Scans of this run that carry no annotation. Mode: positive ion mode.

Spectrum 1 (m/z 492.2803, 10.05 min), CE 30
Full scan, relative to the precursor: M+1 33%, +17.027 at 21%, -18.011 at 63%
341.0214	100
85.5610	89
204.7749	88
99.2893	88
65.6144	84
136.5794	81

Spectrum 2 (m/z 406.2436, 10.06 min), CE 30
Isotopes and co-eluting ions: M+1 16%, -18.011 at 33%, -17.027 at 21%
122.0291	100
68.4273	80
104.8722	76

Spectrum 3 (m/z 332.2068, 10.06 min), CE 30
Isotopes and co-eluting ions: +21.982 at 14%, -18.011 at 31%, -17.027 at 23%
169.0860	100
64.0807	69
82.6560	65
239.2301	63
77.5762	56

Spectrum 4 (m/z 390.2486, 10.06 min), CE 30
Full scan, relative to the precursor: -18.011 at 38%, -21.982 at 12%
149.0229	100
71.0855	22
88.1120	20
200.5887	18
90.4695	15
132.7265	15
89.1695	13
103.8262	13
68.4463	12
113.1981	12

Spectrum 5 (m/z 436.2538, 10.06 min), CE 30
149.0233	100
97.0641	77
171.0013	62
130.0379	61

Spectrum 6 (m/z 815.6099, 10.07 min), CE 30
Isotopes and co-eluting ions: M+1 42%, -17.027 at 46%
633.4874	100
184.0731	92
146.9814	67
757.4854	41
86.0964	24
185.0775	20
611.5027	18
160.9654	9

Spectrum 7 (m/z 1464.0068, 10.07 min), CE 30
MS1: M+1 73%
585.4861	100
597.4897	84
184.0733	63
313.2732	36
203.8541	16
1148.1173	13
1158.0723	12

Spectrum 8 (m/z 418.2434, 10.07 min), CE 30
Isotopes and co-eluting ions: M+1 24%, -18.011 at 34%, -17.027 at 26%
88.1118	100
119.3101	80
64.2406	76
63.0542	76
65.4806	70

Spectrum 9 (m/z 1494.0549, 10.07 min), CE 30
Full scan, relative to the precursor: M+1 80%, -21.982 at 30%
184.0732	100
756.5530	11
545.8286	3
969.0380	3
350.0294	3
300.3512	2
757.1071	2

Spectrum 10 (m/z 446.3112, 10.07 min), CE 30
338.2703	100
186.5234	98
88.1114	85
270.3842	84
319.9472	81
83.5253	78
82.2997	76
143.5244	76
322.5890	74
205.5724	71

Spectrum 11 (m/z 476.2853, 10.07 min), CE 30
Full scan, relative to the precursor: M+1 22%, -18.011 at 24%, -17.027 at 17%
445.5997	100
75.6159	92
86.5682	88
466.3101	77
90.9703	73
76.7510	72

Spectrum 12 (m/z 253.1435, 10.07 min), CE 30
115.0750	100
113.0594	95
88.8219	87
122.5105	85
95.5703	74
56.5424	74

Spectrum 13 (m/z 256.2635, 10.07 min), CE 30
256.2645	100
147.0225	21
87.8996	19

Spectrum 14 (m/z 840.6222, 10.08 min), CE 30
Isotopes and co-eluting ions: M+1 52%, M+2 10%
184.0732	100
782.5659	7

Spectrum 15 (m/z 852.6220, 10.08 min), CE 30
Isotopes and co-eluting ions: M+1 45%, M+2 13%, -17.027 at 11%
184.0730	100
794.5693	5
152.9045	3
89.9065	3
225.7768	3
404.1794	2
566.8766	2

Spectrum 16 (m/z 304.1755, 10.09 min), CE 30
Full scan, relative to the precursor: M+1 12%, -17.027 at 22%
128.3651	100
102.4257	96
57.1102	95
68.3154	88
52.4659	83
105.9276	79

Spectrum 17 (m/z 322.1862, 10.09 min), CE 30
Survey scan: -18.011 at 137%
75.2502	100
163.7458	93
86.8163	88
57.7728	84

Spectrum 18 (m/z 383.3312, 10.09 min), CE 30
383.3275	100
54.7185	42
63.2469	35
71.5173	33
335.3556	33
154.1654	32
182.4556	29

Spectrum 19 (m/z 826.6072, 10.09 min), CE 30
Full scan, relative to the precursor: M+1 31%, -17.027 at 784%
184.0738	100
599.5040	83
162.1107	22
236.0805	20

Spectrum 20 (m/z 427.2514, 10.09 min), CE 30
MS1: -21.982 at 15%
427.2529	100
152.8365	20
174.9117	19
326.9383	15

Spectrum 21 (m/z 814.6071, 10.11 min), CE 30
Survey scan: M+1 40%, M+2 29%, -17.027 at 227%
184.0726	100
452.6164	9

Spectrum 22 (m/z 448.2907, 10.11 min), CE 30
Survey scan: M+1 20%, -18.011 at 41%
88.1123	100
107.8339	96
62.7803	95
325.4594	95
352.5419	93
156.8635	92
106.8378	89
150.6666	87
117.6556	86
97.3418	84

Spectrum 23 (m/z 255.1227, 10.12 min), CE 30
101.2228	100
80.0239	92
231.6642	91
77.8746	90
101.3772	90
203.3403	89
150.7671	88
154.4592	85
82.3286	84
53.8356	84
112.8204	79
235.7023	78

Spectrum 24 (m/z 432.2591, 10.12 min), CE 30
88.1124	100
65.0464	82
139.8465	78
63.9280	75

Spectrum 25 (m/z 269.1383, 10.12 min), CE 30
121.8258	100
211.6368	96
114.3868	90

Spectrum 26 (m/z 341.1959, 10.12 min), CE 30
195.7965	100
85.2468	95
213.5083	91
138.4823	90
326.2506	89
82.1955	88
86.4093	86
54.2626	85
50.1905	82
55.4901	80
57.1179	79
54.5206	78

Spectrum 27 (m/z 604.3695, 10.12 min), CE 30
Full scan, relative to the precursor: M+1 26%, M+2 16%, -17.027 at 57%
427.2505	100
67.0355	19
76.4445	18
118.5129	17
219.8239	17
199.5665	17
127.5209	14

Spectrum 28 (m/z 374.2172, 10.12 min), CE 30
175.8541	100
129.0295	90
181.0376	81
180.0592	75

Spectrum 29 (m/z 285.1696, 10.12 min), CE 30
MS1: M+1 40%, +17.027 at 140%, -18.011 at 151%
274.7528	100
146.9635	86
105.8650	84
158.9657	83
146.9405	78
108.8800	77
70.9915	75
50.9073	74
113.0678	72
260.7953	72
87.0903	71
264.9863	71
143.0928	69
77.0139	69
220.8566	67
71.0053	66
123.9282	66
203.8185	65

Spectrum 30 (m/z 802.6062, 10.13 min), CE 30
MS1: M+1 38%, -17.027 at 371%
184.0731	100
744.5532	7
168.0444	4
214.8263	3
175.0662	3

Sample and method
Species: Caenorhabditis elegans
Instrument: Thermo Orbitrap ID-X Tribrid
Study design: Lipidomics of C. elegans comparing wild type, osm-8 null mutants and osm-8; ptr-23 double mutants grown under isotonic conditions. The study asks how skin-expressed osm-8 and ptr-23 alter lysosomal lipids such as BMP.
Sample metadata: material: whole worms (day 1 adults); method: positive mode lipidomics, C18; genotype: wild type; time: day 1 adult; medium: NGM plates with OP50, 51 mM NaCl
Data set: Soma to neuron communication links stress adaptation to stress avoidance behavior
